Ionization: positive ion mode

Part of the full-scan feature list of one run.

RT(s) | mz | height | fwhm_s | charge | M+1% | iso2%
537 | 245.102 | 3.5e3 | 3 | - | - | -
540 | 245.096 | 3.6e3 | 3 | - | - | -
540 | 235.043 | 2.6e3 | 13 | - | - | -
540 | 312.326 | 1.2e4 | 2 | - | - | -
540 | 280.098 | 1.1e4 | 2 | - | - | -
540 | 310.311 | 9.2e3 | 2 | - | - | -
540 | 241.883 | 9.1e3 | 2 | - | - | -
540 | 316.927 | 5.7e3 | 3 | - | - | -
540 | 382.311 | 2.9e3 | 1 | - | - | -
540 | 318.923 | 2.8e3 | 3 | - | - | -
540 | 199.966 | 2.8e3 | 10 | - | - | -
540 | 107.966 | 2.7e3 | 10 | - | - | -
540 | 179.065 | 2.4e3 | 4 | - | - | -
541 | 230.141 | 3.2e3 | 8 | - | - | -
541 | 218.148 | 2.7e3 | 4 | - | - | -
541 | 337.102 | 2.5e3 | 5 | - | - | -
541 | 425.214 | 1.2e4 | 28 | 1 | 21 | -
541 | 177.113 | 3.8e3 | 36 | - | - | -
541 | 139.099 | 3.1e3 | 4 | - | - | -
541 | 354.283 | 2.9e3 | 16 | - | - | -
542 | 314.113 | 2.8e3 | 13 | - | - | -
543 | 455.313 | 6.3e3 | 7 | 1 | 28 | -
543 | 247.163 | 3.3e3 | 5 | - | - | -
543 | 220.026 | 6.0e3 | 5 | - | - | -
543 | 270.279 | 3.0e3 | 3 | - | - | -
544 | 245.099 | 4.0e3 | 5 | - | - | -
544 | 139.094 | 3.6e3 | 2 | - | - | -
544 | 152.117 | 3.4e3 | 22 | - | - | -
544 | 314.108 | 2.9e3 | 3 | - | - | -
544 | 151.094 | 2.7e3 | 7 | - | - | -
545 | 235.043 | 2.5e3 | 5 | - | - | -
547 | 139.099 | 3.0e3 | 2 | - | - | -
547 | 280.095 | 2.5e3 | 1 | - | - | -
548 | 230.141 | 3.2e3 | 3 | - | - | -
548 | 245.099 | 3.7e3 | 5 | - | - | -
548 | 247.163 | 2.5e3 | 3 | - | - | -
549 | 279.096 | 1.2e4 | 3 | - | - | -
549 | 190.109 | 3.5e3 | 4 | - | - | -
549 | 383.200 | 3.1e3 | 9 | - | - | -
549 | 247.167 | 2.8e3 | 6 | - | - | -
549 | 191.127 | 2.4e3 | 17 | - | - | -
549 | 236.073 | 3.9e3 | 3 | - | - | -
549 | 270.279 | 3.5e3 | 15 | - | - | -
551 | 230.141 | 2.8e3 | 2 | - | - | -
551 | 204.123 | 2.5e3 | 18 | - | - | -
552 | 280.095 | 2.8e3 | 4 | - | - | -
552 | 245.102 | 3.5e3 | 3 | - | - | -
553 | 220.026 | 5.6e3 | 2 | - | - | -
553 | 248.055 | 3.8e3 | 7 | - | - | -
554 | 218.148 | 2.7e3 | 6 | - | - | -
556 | 248.059 | 3.4e3 | 4 | - | - | -
557 | 247.170 | 2.5e3 | 3 | - | - | -
560 | 188.958 | 4.8e3 | 61 | - | - | -
561 | 220.023 | 5.3e3 | 3 | - | - | -
561 | 248.055 | 3.5e3 | 3 | - | - | -
561 | 280.095 | 2.4e3 | 6 | - | - | -
563 | 236.070 | 3.9e3 | 3 | - | - | -
563 | 450.295 | 3.4e3 | 7 | - | - | -
563 | 360.904 | 2.5e3 | 55 | - | - | -
564 | 190.105 | 3.2e3 | 3 | - | - | -
565 | 247.167 | 2.7e3 | 4 | - | - | -
565 | 173.077 | 2.5e3 | 15 | - | - | -
566 | 236.073 | 4.1e3 | 6 | - | - | -
566 | 230.141 | 3.1e3 | 8 | - | - | -
566 | 494.321 | 3.3e3 | 2 | - | - | -
568 | 236.070 | 4.3e3 | 3 | - | - | -
569 | 406.264 | 3.6e3 | 27 | - | - | -
570 | 204.122 | 2.5e3 | 14 | - | - | -
570 | 141.001 | 1.0e4 | 2 | - | - | -
570 | 312.325 | 9.6e3 | 2 | - | - | -
570 | 280.095 | 7.7e3 | 2 | - | - | -
570 | 393.206 | 7.6e3 | 3 | - | - | -
570 | 310.310 | 7.1e3 | 2 | - | - | -
570 | 167.994 | 7.0e3 | 2 | - | - | -
570 | 316.930 | 5.9e3 | 3 | - | - | -
570 | 212.070 | 5.7e3 | 2 | - | - | -
570 | 132.052 | 5.3e3 | 1 | - | - | -
570 | 318.926 | 3.4e3 | 2 | - | - | -
570 | 122.096 | 3.2e3 | 8 | - | - | -
570 | 346.890 | 2.7e3 | 1 | - | - | -
571 | 158.027 | 4.2e3 | 55 | - | - | -
571 | 248.052 | 3.3e3 | 5 | - | - | -
571 | 538.345 | 2.5e3 | 12 | - | - | -
571 | 190.957 | 4.4e3 | 62 | 1 | 8 | -
571 | 220.023 | 5.7e3 | 7 | - | - | -
572 | 230.141 | 3.2e3 | 2 | - | - | -
572 | 362.902 | 3.5e3 | 49 | - | - | -
572 | 177.113 | 3.0e3 | 5 | - | - | -
572 | 215.093 | 2.6e3 | 21 | - | - | -
572 | 171.148 | 2.5e3 | 15 | - | - | -
573 | 553.387 | 7.8e3 | 4 | 1 | 36 | -
573 | 531.404 | 3.2e3 | 3 | - | - | -
573 | 553.392 | 8.4e3 | 4 | 1 | 34 | -
573 | 176.120 | 2.9e3 | 2 | - | - | -
575 | 620.430 | 3.6e3 | 3 | - | - | -
575 | 139.096 | 3.4e3 | 38 | - | - | -
575 | 218.148 | 3.0e3 | 4 | - | - | -
576 | 175.096 | 2.7e3 | 39 | - | - | -
576 | 243.941 | 2.4e3 | 3 | - | - | -
576 | 349.180 | 3.8e3 | 13 | - | - | -
577 | 190.108 | 3.7e3 | 44 | - | - | -
577 | 248.059 | 3.3e3 | 4 | - | - | -
577 | 173.079 | 2.6e3 | 33 | - | - | -
578 | 245.096 | 4.1e3 | 3 | - | - | -
578 | 176.117 | 2.8e3 | 56 | - | - | -
578 | 218.151 | 2.9e3 | 6 | - | - | -
578 | 245.099 | 4.7e3 | 3 | - | - | -
578 | 425.216 | 2.4e3 | 14 | - | - | -
579 | 220.023 | 5.5e3 | 6 | 1 | 16 | -
579 | 247.167 | 3.2e3 | 1 | - | - | -
580 | 147.091 | 2.6e3 | 136 | - | - | -
581 | 218.148 | 3.1e3 | 4 | - | - | -
582 | 230.141 | 3.2e3 | 23 | - | - | -
583 | 538.340 | 2.8e3 | 17 | - | - | -
583 | 236.073 | 4.7e3 | 3 | - | - | -
583 | 243.944 | 3.5e3 | 3 | - | - | -
584 | 349.184 | 4.3e3 | 3 | - | - | -
585 | 218.148 | 2.9e3 | 5 | - | - | -
585 | 248.059 | 3.2e3 | 4 | - | - | -
586 | 280.098 | 2.8e3 | 5 | - | - | -
586 | 177.113 | 3.0e3 | 17 | - | - | -
586 | 236.070 | 4.8e3 | 15 | - | - | -
586 | 280.095 | 2.8e3 | 10 | - | - | -
589 | 245.099 | 4.4e3 | 7 | - | - | -
589 | 247.167 | 3.5e3 | 8 | - | - | -
589 | 248.055 | 3.6e3 | 7 | - | - | -
591 | 218.148 | 2.7e3 | 2 | - | - | -
592 | 248.052 | 3.1e3 | 3 | - | - | -
592 | 494.315 | 3.8e3 | 27 | - | - | -
592 | 236.070 | 4.9e3 | 3 | - | - | -
592 | 243.944 | 4.0e3 | 3 | - | - | -
594 | 494.320 | 3.0e3 | 2 | - | - | -
595 | 248.059 | 3.2e3 | 3 | - | - | -
596 | 220.023 | 5.4e3 | 10 | - | - | -
599 | 220.026 | 5.2e3 | 5 | - | - | -
599 | 247.163 | 3.9e3 | 3 | - | - | -
600 | 312.325 | 9.8e3 | 3 | - | - | -
600 | 393.211 | 9.4e3 | 2 | - | - | -
600 | 141.000 | 8.9e3 | 2 | - | - | -
600 | 167.994 | 7.7e3 | 1 | - | - | -
600 | 310.312 | 6.9e3 | 2 | - | - | -
600 | 122.096 | 2.7e3 | 24 | - | - | -
600 | 302.076 | 2.7e3 | 2 | - | - | -
600 | 453.162 | 2.6e3 | 3 | - | - | -
600 | 292.982 | 2.4e3 | 2 | - | - | -
601 | 236.070 | 5.8e3 | 8 | - | - | -
601 | 406.265 | 3.8e3 | 17 | - | - | -
601 | 165.112 | 5.4e3 | 47 | - | - | -
602 | 230.141 | 3.4e3 | 8 | - | - | -
602 | 620.435 | 4.0e3 | 34 | 1 | 43 | -
603 | 248.055 | 3.7e3 | 18 | - | - | -
603 | 247.167 | 4.3e3 | 3 | - | - | -
603 | 243.938 | 3.5e3 | 3 | - | - | -
603 | 133.074 | 2.8e3 | 53 | - | - | -
605 | 236.073 | 5.4e3 | 3 | - | - | -
605 | 229.139 | 9.7e3 | 3 | - | - | -
605 | 245.099 | 4.4e3 | 9 | - | - | -
605 | 218.148 | 3.2e3 | 7 | - | - | -
605 | 430.914 | 2.7e3 | 7 | - | - | -
607 | 538.347 | 2.6e3 | 4 | - | - | -
607 | 664.462 | 2.5e3 | 25 | - | - | -
607 | 236.070 | 5.5e3 | 7 | - | - | -
607 | 220.023 | 5.7e3 | 4 | - | - | -
608 | 191.127 | 2.8e3 | 11 | - | - | -
609 | 229.139 | 1.0e4 | 3 | - | - | -
610 | 576.411 | 5.8e3 | 15 | - | - | -
610 | 406.262 | 3.8e3 | 19 | - | - | -
610 | 139.096 | 3.4e3 | 42 | - | - | -
610 | 406.267 | 3.8e3 | 2 | - | - | -
611 | 229.142 | 1.0e4 | 3 | - | - | -
611 | 428.335 | 2.7e3 | 39 | - | - | -
611 | 620.438 | 4.1e3 | 9 | - | - | -
611 | 243.941 | 2.9e3 | 2 | - | - | -
612 | 430.378 | 5.7e3 | 5 | - | - | -
612 | 538.339 | 2.7e3 | 11 | - | - | -
612 | 236.073 | 5.9e3 | 2 | 1 | 14 | -
613 | 190.106 | 3.4e3 | 3 | - | - | -
613 | 230.141 | 3.4e3 | 11 | - | - | -
613 | 245.099 | 4.8e3 | 7 | - | - | -
614 | 248.059 | 3.2e3 | 2 | - | - | -
614 | 247.167 | 4.3e3 | 10 | - | - | -
615 | 229.142 | 9.8e3 | 5 | - | - | -
615 | 362.920 | 3.4e3 | 14 | - | - | -
615 | 191.127 | 2.5e3 | 7 | - | - | -
615 | 220.026 | 5.4e3 | 8 | - | - | -
617 | 245.099 | 4.1e3 | 4 | - | - | -
622 | 151.095 | 2.5e3 | 4 | - | - | -
622 | 190.105 | 3.3e3 | 2 | - | - | -
624 | 576.412 | 5.0e3 | 6 | - | - | -
624 | 625.389 | 3.0e3 | 6 | - | - | -
624 | 248.055 | 3.0e3 | 3 | - | - | -
625 | 236.070 | 6.2e3 | 18 | - | - | -
625 | 245.099 | 4.1e3 | 7 | - | - | -
625 | 247.167 | 4.5e3 | 4 | - | - | -
625 | 406.267 | 3.3e3 | 2 | - | - | -
625 | 215.093 | 2.4e3 | 13 | - | - | -
626 | 538.338 | 2.6e3 | 4 | - | - | -
626 | 248.059 | 3.2e3 | 3 | - | - | -
626 | 230.141 | 3.1e3 | 6 | - | - | -
628 | 226.952 | 1.5e4 | 27 | - | - | -
628 | 220.023 | 5.7e3 | 4 | - | - | -
629 | 164.118 | 7.1e3 | 8 | - | - | -
629 | 137.107 | 6.2e3 | 145 | - | - | -
629 | 152.118 | 5.0e3 | 12 | - | - | -
630 | 176.118 | 4.0e3 | 12 | - | - | -
630 | 147.091 | 3.0e3 | 13 | - | - | -
630 | 153.111 | 2.8e3 | 7 | - | - | -
630 | 192.118 | 2.5e3 | 4 | - | - | -
630 | 141.000 | 1.1e4 | 1 | - | - | -
630 | 312.327 | 1.0e4 | 3 | - | - | -
630 | 310.311 | 7.9e3 | 2 | - | - | -
630 | 167.994 | 5.6e3 | 2 | - | - | -
630 | 316.927 | 5.2e3 | 2 | - | - | -
630 | 318.928 | 4.4e3 | 3 | - | - | -
630 | 488.885 | 3.4e3 | 2 | - | - | -
630 | 369.352 | 2.6e3 | 6 | - | - | -
631 | 150.102 | 1.3e4 | 7 | - | - | -
631 | 274.276 | 4.5e3 | 3 | - | - | -
631 | 133.075 | 3.5e3 | 22 | - | - | -
631 | 174.101 | 2.8e3 | 16 | - | - | -
631 | 109.076 | 1.0e4 | 17 | - | - | -
631 | 126.068 | 2.5e3 | 3 | - | - | -
632 | 139.097 | 4.4e3 | 4 | - | - | -
632 | 151.097 | 2.5e3 | 2 | - | - | -
633 | 100.112 | 5.6e3 | 8 | - | - | -
633 | 488.358 | 5.3e3 | 13 | - | - | -
633 | 185.114 | 9.1e3 | 182 | - | - | -
633 | 247.167 | 5.3e3 | 4 | - | - | -
633 | 171.185 | 2.4e3 | 6 | - | - | -
634 | 444.327 | 3.3e3 | 3 | 1 | 30 | -
634 | 220.026 | 3.0e3 | 3 | 1 | 17 | -
634 | 280.095 | 2.6e3 | 2 | - | - | -
634 | 301.073 | 7.4e3 | 4 | 1 | 19 | -
634 | 488.353 | 6.3e3 | 4 | 1 | 29 | -
634 | 337.106 | 4.5e3 | 3 | 1 | 25 | -
635 | 145.265 | 1.4e4 | 1 | - | - | -
635 | 121.967 | 1.4e4 | 2 | - | - | -
635 | 326.878 | 9.7e3 | 3 | 1 | 18 | -
635 | 123.965 | 6.5e3 | 2 | - | - | -
635 | 316.929 | 6.3e3 | 3 | - | - | -
635 | 425.213 | 4.8e3 | 3 | - | - | -
635 | 583.876 | 4.4e3 | 2 | - | - | -
635 | 379.914 | 4.2e3 | 2 | - | - | -
635 | 62.931 | 3.9e3 | 2 | - | - | -
635 | 338.341 | 3.6e3 | 15 | - | - | -
635 | 318.927 | 3.3e3 | 3 | - | - | -
635 | 179.127 | 3.2e3 | 4 | - | - | -
635 | 190.957 | 3.2e3 | 2 | - | - | -
635 | 152.118 | 3.1e3 | 2 | - | - | -
635 | 188.958 | 2.7e3 | 2 | - | - | -
635 | 532.384 | 1.3e4 | 6 | 1 | 28 | -
635 | 447.902 | 1.2e4 | 3 | - | - | -
635 | 243.941 | 6.4e3 | 3 | - | - | -
635 | 204.124 | 4.9e3 | 7 | - | - | -
635 | 377.177 | 4.2e3 | 3 | - | - | -
635 | 517.386 | 3.6e3 | 3 | - | - | -
635 | 576.410 | 1.5e4 | 4 | - | - | -
635 | 620.434 | 1.2e4 | 3 | 1 | 33 | -
635 | 713.440 | 1.1e4 | 2 | 1 | 32 | -
635 | 189.112 | 9.7e3 | 8 | - | - | -
635 | 218.148 | 8.3e3 | 4 | - | - | -
635 | 664.461 | 7.8e3 | 3 | 1 | 23 | -
635 | 162.103 | 7.4e3 | 15 | - | - | -
635 | 207.126 | 5.5e3 | 4 | - | - | -
635 | 177.113 | 5.5e3 | 10 | - | - | -
635 | 191.127 | 5.5e3 | 9 | - | - | -
635 | 708.490 | 4.1e3 | 2 | - | - | -
635 | 175.097 | 3.9e3 | 20 | - | - | -
635 | 877.717 | 3.9e3 | 1 | - | - | -
635 | 879.731 | 3.6e3 | 2 | - | - | -
635 | 472.366 | 3.2e3 | 6 | - | - | -
636 | 312.193 | 1.0e4 | 2 | - | - | -
636 | 206.139 | 9.5e3 | 3 | - | - | -
636 | 306.893 | 9.5e3 | 3 | - | - | -
636 | 306.156 | 9.4e3 | 3 | - | - | -
636 | 327.200 | 7.6e3 | 4 | - | - | -
636 | 213.113 | 7.1e3 | 3 | - | - | -
636 | 190.110 | 7.1e3 | 8 | - | - | -
636 | 352.896 | 5.8e3 | 2 | - | - | -
636 | 432.276 | 5.3e3 | 1 | - | - | -
636 | 216.125 | 3.8e3 | 3 | - | - | -
636 | 283.175 | 3.5e3 | 2 | - | - | -
636 | 134.071 | 2.9e3 | 8 | - | - | -
636 | 818.596 | 1.4e4 | 2 | - | - | -
636 | 790.562 | 8.9e3 | 2 | - | - | -
636 | 724.503 | 8.7e3 | 2 | - | - | -
636 | 728.565 | 5.9e3 | 2 | - | - | -
636 | 529.729 | 1.4e4 | 1 | - | - | -
636 | 775.614 | 1.1e4 | 1 | - | - | -
636 | 896.538 | 1.0e4 | 2 | - | - | -
636 | 416.780 | 8.8e3 | 2 | - | - | -
636 | 457.264 | 8.0e3 | 2 | - | - | -
636 | 974.483 | 7.4e3 | 1 | - | - | -
636 | 732.555 | 7.3e3 | 2 | - | - | -
636 | 815.696 | 6.8e3 | 2 | - | - | -
636 | 822.641 | 5.9e3 | 1 | - | - | -
636 | 154.005 | 5.4e3 | 3 | - | - | -
636 | 842.513 | 5.3e3 | 1 | - | - | -
636 | 224.989 | 5.0e3 | 1 | - | - | -
636 | 429.850 | 4.7e3 | 2 | - | - | -
636 | 405.787 | 1.5e4 | 1 | 2 | 47 | -
636 | 386.761 | 1.5e4 | 1 | 2 | 46 | -
636 | 425.276 | 1.4e4 | 2 | - | - | -
636 | 463.259 | 1.3e4 | 2 | - | - | -
636 | 461.804 | 1.3e4 | 2 | - | - | -
636 | 813.681 | 1.3e4 | 2 | 1 | 52 | -
636 | 408.777 | 1.3e4 | 2 | - | - | -
636 | 339.221 | 1.3e4 | 2 | - | - | -
636 | 490.813 | 1.2e4 | 2 | - | - | -
636 | 406.779 | 1.1e4 | 2 | - | - | -
636 | 173.928 | 1.1e4 | 3 | - | - | -
636 | 426.315 | 1.1e4 | 2 | - | - | -
636 | 401.285 | 9.3e3 | 2 | - | - | -
636 | 412.271 | 8.3e3 | 2 | - | - | -
636 | 925.510 | 7.8e3 | 2 | 1 | 45 | -
636 | 360.846 | 7.6e3 | 2 | - | - | -
636 | 489.229 | 7.2e3 | 2 | - | - | -
636 | 750.538 | 7.0e3 | 1 | - | - | -
636 | 312.919 | 7.0e3 | 2 | - | - | -
636 | 417.794 | 6.8e3 | 2 | - | - | -
636 | 132.904 | 6.7e3 | 2 | - | - | -
636 | 462.825 | 6.4e3 | 2 | - | - | -
636 | 754.543 | 6.3e3 | 2 | - | - | -
636 | 370.752 | 6.1e3 | 2 | - | - | -
636 | 492.342 | 6.0e3 | 2 | - | - | -
636 | 702.541 | 5.6e3 | 2 | - | - | -
636 | 453.787 | 5.6e3 | 3 | - | - | -
636 | 427.321 | 5.6e3 | 2 | - | - | -
636 | 102.955 | 5.4e3 | 2 | - | - | -
636 | 388.821 | 5.2e3 | 2 | - | - | -
636 | 421.784 | 5.1e3 | 2 | - | - | -
636 | 490.361 | 4.9e3 | 2 | - | - | -
636 | 753.541 | 4.5e3 | 2 | - | - | -
636 | 538.710 | 4.0e3 | 2 | - | - | -
636 | 625.517 | 3.2e3 | 3 | - | - | -
636 | 415.271 | 3.0e3 | 4 | - | - | -
637 | 265.903 | 1.2e4 | 3 | - | - | -
637 | 752.557 | 1.1e4 | 2 | - | - | -
637 | 505.232 | 1.0e4 | 2 | 2 | 74 | -
637 | 347.815 | 1.0e4 | 2 | - | - | -
637 | 294.836 | 1.0e4 | 2 | 3 | 73 | -
637 | 407.759 | 9.2e3 | 3 | 2 | 51 | -
637 | 472.729 | 8.9e3 | 1 | - | - | -
637 | 395.760 | 8.6e3 | 2 | 2 | 77 | -
637 | 337.197 | 6.4e3 | 2 | - | - | -
637 | 211.956 | 4.8e3 | 11 | - | - | -
637 | 494.239 | 4.6e3 | 2 | - | - | -
637 | 575.500 | 4.4e3 | 2 | - | - | -
637 | 420.774 | 4.1e3 | 2 | - | - | -
637 | 491.218 | 3.8e3 | 2 | - | - | -
637 | 99.513 | 1.5e4 | 3 | - | - | -
637 | 605.548 | 7.4e3 | 3 | - | - | -
637 | 628.529 | 7.2e3 | 3 | - | - | -
637 | 100.511 | 7.0e3 | 3 | - | - | -
637 | 135.992 | 4.5e3 | 6 | - | - | -
637 | 432.283 | 3.5e3 | 3 | - | - | -
637 | 92.504 | 2.8e3 | 3 | - | - | -
637 | 186.956 | 1.4e4 | 6 | - | - | -
637 | 182.962 | 1.4e4 | 2 | - | - | -
637 | 126.969 | 1.3e4 | 3 | - | - | -
637 | 303.884 | 1.1e4 | 7 | 1 | 29 | -
637 | 117.958 | 6.8e3 | 5 | - | - | -
637 | 69.994 | 5.5e3 | 4 | - | - | -
637 | 145.933 | 4.9e3 | 7 | - | - | -
637 | 233.965 | 4.0e3 | 9 | - | - | -
637 | 263.885 | 3.5e3 | 4 | - | - | -
637 | 94.966 | 2.9e3 | 8 | - | - | -
638 | 61.008 | 1.3e4 | 8 | - | - | -
638 | 108.961 | 6.6e3 | 7 | - | - | -
638 | 259.892 | 4.8e3 | 2 | - | - | -
638 | 176.094 | 2.7e3 | 3 | - | - | -
638 | 125.082 | 1.5e4 | 6 | - | - | -
638 | 133.928 | 1.3e4 | 3 | - | - | -
638 | 238.943 | 9.8e3 | 3 | - | - | -
638 | 197.916 | 9.8e3 | 3 | - | - | -
638 | 149.083 | 7.8e3 | 8 | - | - | -
638 | 254.915 | 6.2e3 | 3 | - | - | -
638 | 266.939 | 6.1e3 | 3 | - | - | -
638 | 204.890 | 4.8e3 | 4 | - | - | -
638 | 90.008 | 4.7e3 | 2 | - | - | -
638 | 209.939 | 4.6e3 | 3 | - | - | -
638 | 213.890 | 4.0e3 | 2 | - | - | -
638 | 227.942 | 3.1e3 | 2 | - | - | -
638 | 277.860 | 3.0e3 | 4 | - | - | -
638 | 133.064 | 3.0e3 | 3 | - | - | -
638 | 195.994 | 2.9e3 | 6 | - | - | -
638 | 134.071 | 2.7e3 | 3 | - | - | -
638 | 278.891 | 1.4e4 | 5 | - | - | -
638 | 272.933 | 9.5e3 | 3 | - | - | -
638 | 98.513 | 9.1e3 | 21 | - | - | -
638 | 156.984 | 8.7e3 | 4 | - | - | -
638 | 245.917 | 5.9e3 | 2 | - | - | -
638 | 201.976 | 5.7e3 | 3 | - | - | -
638 | 256.954 | 5.4e3 | 8 | - | - | -
638 | 101.951 | 5.4e3 | 7 | - | - | -
638 | 296.860 | 4.9e3 | 3 | - | - | -
638 | 293.857 | 4.9e3 | 4 | - | - | -
638 | 382.789 | 3.2e3 | 5 | - | - | -
638 | 342.843 | 3.0e3 | 3 | - | - | -
638 | 298.865 | 3.0e3 | 2 | - | - | -
